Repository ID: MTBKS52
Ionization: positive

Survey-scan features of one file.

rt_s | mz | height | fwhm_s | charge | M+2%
89 | 322.588 | 2.0e1 | 5 | - | -
89 | 264.971 | 1.2e1 | 4 | - | -
90 | 406.149 | 5.0e1 | 4 | - | -
90 | 175.028 | 4.9e1 | 3 | - | -
90 | 201.963 | 3.2e1 | 6 | - | -
90 | 189.125 | 3.2e1 | 4 | - | -
90 | 291.958 | 2.9e1 | 4 | - | -
90 | 544.138 | 2.1e1 | 3 | 1 | -
90 | 441.994 | 1.8e1 | 4 | - | -
90 | 210.062 | 1.4e1 | 2 | - | -
90 | 442.978 | 3.2e1 | 3 | - | -
90 | 187.109 | 2.3e1 | 4 | - | -
90 | 433.985 | 2.0e1 | 3 | - | -
91 | 261.070 | 2.1e1 | 5 | - | -
91 | 485.024 | 1.0e1 | 5 | 1 | 60
91 | 175.113 | 1.8e1 | 3 | - | -
92 | 229.162 | 4.4e1 | 3 | - | -
92 | 589.071 | 1.0e1 | 5 | - | -
93 | 143.959 | 1.7e1 | 9 | - | -
93 | 175.032 | 1.4e1 | 3 | - | -
93 | 381.085 | 1.2e1 | 5 | - | -
95 | 256.133 | 2.8e1 | 6 | - | -
95 | 291.955 | 1.0e1 | 4 | - | -
96 | 104.112 | 1.5e1 | 8 | - | -
97 | 229.975 | 1.1e1 | 5 | - | -
97 | 170.085 | 2.6e1 | 7 | - | -
98 | 145.940 | 1.6e1 | 4 | - | -
99 | 157.020 | 1.1e1 | 6 | - | -
100 | 322.584 | 1.7e1 | 4 | - | -
101 | 166.063 | 3.6e1 | 8 | - | -
101 | 128.954 | 2.5e1 | 13 | - | -
101 | 182.087 | 2.4e1 | 9 | - | -
102 | 385.084 | 1.5e1 | 5 | - | -
102 | 643.173 | 2.6e1 | 7 | - | -
102 | 186.961 | 1.4e1 | 7 | - | -
103 | 121.066 | 1.8e1 | 9 | - | -
105 | 147.047 | 1.2e1 | 5 | - | -
106 | 643.184 | 2.3e1 | 3 | - | -
106 | 114.973 | 1.4e1 | 7 | - | -
106 | 117.937 | 1.1e1 | 6 | - | -
107 | 145.933 | 1.4e1 | 3 | - | -
108 | 385.085 | 1.4e1 | 4 | - | -
108 | 117.941 | 1.1e1 | 6 | - | -
109 | 643.174 | 4.5e1 | 3 | - | -
109 | 323.087 | 3.2e1 | 4 | - | -
109 | 514.130 | 3.0e1 | 6 | - | -
109 | 644.187 | 1.4e1 | 3 | - | -
109 | 128.953 | 3.3e1 | 4 | - | -
110 | 333.145 | 3.9e1 | 4 | - | -
110 | 185.010 | 9.4e0 | 5 | - | -
111 | 111.024 | 1.5e1 | 3 | - | -
111 | 345.010 | 1.2e1 | 4 | - | -
111 | 143.967 | 1.2e1 | 3 | - | -
111 | 229.158 | 4.9e1 | 5 | - | -
111 | 186.966 | 1.6e1 | 6 | - | -
112 | 113.966 | 3.8e1 | 13 | - | -
112 | 298.571 | 2.4e1 | 4 | - | -
113 | 666.078 | 3.8e1 | 4 | - | -
113 | 275.570 | 1.7e1 | 3 | - | -
113 | 189.003 | 1.4e1 | 3 | - | -
113 | 184.093 | 1.1e1 | 3 | - | -
113 | 213.128 | 1.1e1 | 4 | - | -
113 | 119.054 | 5.0e1 | 4 | - | -
113 | 189.959 | 4.6e1 | 4 | - | -
113 | 152.062 | 4.1e1 | 3 | - | -
113 | 538.133 | 3.0e1 | 3 | - | -
114 | 269.168 | 4.2e1 | 4 | - | -
114 | 213.980 | 2.1e1 | 4 | - | -
114 | 328.158 | 1.6e1 | 3 | - | -
115 | 241.158 | 3.8e1 | 12 | - | -
115 | 221.095 | 2.7e1 | 3 | - | -
115 | 322.586 | 1.2e1 | 4 | - | -
116 | 170.047 | 4.0e1 | 4 | - | -
116 | 205.043 | 2.2e1 | 6 | - | -
116 | 189.126 | 2.1e1 | 2 | - | -
116 | 158.007 | 1.3e1 | 5 | - | -
116 | 128.957 | 2.8e1 | 8 | - | -
116 | 169.016 | 2.0e1 | 2 | - | -
117 | 186.961 | 1.4e1 | 7 | - | -
118 | 613.159 | 1.3e1 | 5 | - | -
118 | 260.166 | 3.6e1 | 5 | - | -
119 | 270.109 | 3.6e1 | 4 | - | -
120 | 241.163 | 3.1e1 | 6 | - | -
120 | 219.137 | 2.4e1 | 4 | - | -
121 | 128.955 | 3.4e1 | 5 | - | -
121 | 165.060 | 1.0e1 | 3 | - | -
121 | 233.155 | 3.2e1 | 3 | - | -
123 | 116.072 | 2.1e1 | 5 | - | -
125 | 117.936 | 9.1e0 | 4 | - | -
126 | 141.962 | 4.5e1 | 18 | 1 | 25
126 | 241.163 | 2.1e1 | 4 | - | -
126 | 186.964 | 1.7e1 | 6 | - | -
127 | 114.971 | 1.1e1 | 4 | - | -
127 | 288.199 | 1.2e1 | 4 | - | -
128 | 117.939 | 1.3e1 | 11 | - | -
128 | 130.012 | 1.1e1 | 6 | - | -
129 | 186.959 | 2.2e1 | 7 | - | -
129 | 158.006 | 1.9e1 | 11 | - | -
129 | 156.037 | 1.7e1 | 2 | - | -
129 | 102.015 | 1.1e1 | 6 | - | -
129 | 111.023 | 1.5e1 | 10 | - | -
131 | 145.056 | 1.0e1 | 3 | - | -
131 | 127.044 | 1.0e1 | 3 | - | -
131 | 130.056 | 1.0e1 | 4 | - | -
131 | 128.957 | 3.3e1 | 4 | 1 | -
132 | 175.089 | 1.9e1 | 3 | - | -
132 | 203.083 | 1.9e1 | 4 | - | -
133 | 416.150 | 1.0e1 | 3 | - | -
135 | 111.020 | 1.7e1 | 6 | - | -
135 | 145.936 | 1.4e1 | 5 | - | -
136 | 296.129 | 3.0e1 | 2 | - | -
136 | 112.959 | 1.3e1 | 7 | - | -
138 | 209.050 | 1.3e1 | 3 | - | -
138 | 253.121 | 1.2e1 | 4 | - | -
138 | 102.014 | 1.1e1 | 3 | - | -
139 | 141.059 | 1.4e1 | 2 | - | -
139 | 233.066 | 9.7e0 | 3 | - | -
139 | 130.008 | 9.1e0 | 6 | - | -
140 | 189.128 | 2.7e1 | 2 | - | -
140 | 113.967 | 5.1e1 | 44 | - | -
141 | 117.935 | 1.1e1 | 7 | - | -
142 | 141.964 | 4.1e1 | 5 | - | -
142 | 286.144 | 1.5e1 | 4 | - | -
144 | 271.079 | 2.4e1 | 6 | - | -
144 | 114.977 | 1.5e1 | 3 | - | -
145 | 143.965 | 1.2e1 | 6 | - | -
145 | 145.933 | 1.3e1 | 13 | - | -
147 | 117.942 | 1.1e1 | 7 | - | -
147 | 141.962 | 4.4e1 | 26 | - | -
148 | 130.970 | 5.5e1 | 30 | - | -
148 | 111.020 | 1.8e1 | 7 | - | -
148 | 114.977 | 1.1e1 | 4 | - | -
149 | 115.969 | 1.3e1 | 8 | - | -
150 | 111.988 | 1.3e1 | 15 | - | -
151 | 116.075 | 1.5e1 | 3 | - | -
152 | 376.170 | 1.1e1 | 3 | - | -
153 | 149.061 | 4.0e1 | 3 | - | -
153 | 103.055 | 3.6e1 | 3 | - | -
153 | 107.049 | 1.9e1 | 4 | - | -
154 | 745.359 | 1.1e1 | 3 | - | -
154 | 188.047 | 2.0e1 | 3 | - | -
154 | 338.110 | 1.1e1 | 3 | - | -
155 | 137.063 | 2.5e1 | 2 | - | -
155 | 111.025 | 1.9e1 | 10 | - | -
156 | 110.018 | 9.7e0 | 6 | - | -
157 | 368.100 | 3.5e1 | 3 | - | -
157 | 434.163 | 2.7e1 | 5 | - | -
157 | 143.961 | 1.1e1 | 12 | - | -
157 | 222.079 | 1.1e1 | 3 | - | -
159 | 169.055 | 1.9e1 | 3 | - | -
159 | 114.974 | 9.9e0 | 3 | - | -
160 | 217.106 | 1.4e1 | 3 | - | -
160 | 433.198 | 1.0e1 | 3 | - | -
161 | 165.058 | 2.6e1 | 3 | - | -
161 | 195.128 | 1.2e1 | 6 | - | -
162 | 145.935 | 1.3e1 | 4 | - | -
163 | 115.964 | 1.1e1 | 10 | - | -
163 | 422.163 | 1.8e1 | 5 | - | -
163 | 115.970 | 1.3e1 | 7 | - | -
164 | 173.129 | 1.8e1 | 3 | - | -
165 | 158.007 | 3.1e1 | 22 | - | -
165 | 102.015 | 1.0e1 | 6 | - | -
166 | 404.148 | 3.5e1 | 4 | - | -
167 | 330.995 | 2.0e1 | 2 | - | -
168 | 186.957 | 2.7e1 | 6 | - | -
169 | 128.954 | 4.6e1 | 49 | - | -
169 | 145.931 | 1.6e1 | 5 | - | -
170 | 114.971 | 1.4e1 | 5 | - | -
171 | 130.011 | 1.0e1 | 3 | - | -
172 | 132.105 | 2.5e1 | 3 | - | -
172 | 159.033 | 2.4e1 | 8 | - | -
172 | 254.093 | 1.6e1 | 4 | - | -
172 | 111.989 | 1.2e1 | 9 | - | -
172 | 130.969 | 5.1e1 | 7 | - | -
173 | 141.961 | 3.5e1 | 4 | - | -
173 | 186.962 | 2.8e1 | 14 | - | -
173 | 145.935 | 1.2e1 | 4 | - | -
173 | 347.196 | 1.1e1 | 4 | - | -
174 | 117.937 | 1.2e1 | 10 | - | -
174 | 231.173 | 3.2e1 | 2 | - | -
176 | 319.140 | 4.3e1 | 4 | - | -
177 | 168.068 | 1.7e1 | 2 | - | -
177 | 318.172 | 1.1e1 | 4 | - | -
179 | 102.013 | 1.1e1 | 5 | - | -
180 | 111.022 | 2.4e1 | 25 | - | -
181 | 158.006 | 2.4e1 | 8 | - | -
182 | 114.973 | 1.2e1 | 9 | - | -
183 | 115.965 | 1.5e1 | 8 | - | -
184 | 130.970 | 5.1e1 | 25 | - | -
184 | 128.952 | 4.0e1 | 3 | - | -
184 | 502.130 | 1.2e1 | 3 | - | -
184 | 112.964 | 1.1e1 | 7 | - | -
184 | 112.019 | 9.3e0 | 9 | - | -
185 | 231.173 | 4.8e1 | 3 | - | -
186 | 102.015 | 1.4e1 | 5 | - | -
186 | 100.509 | 1.0e1 | 8 | - | -
186 | 229.158 | 4.3e1 | 7 | - | -
186 | 434.167 | 1.0e1 | 3 | - | -
187 | 406.059 | 1.3e1 | 3 | - | -
188 | 111.021 | 2.5e1 | 9 | - | -
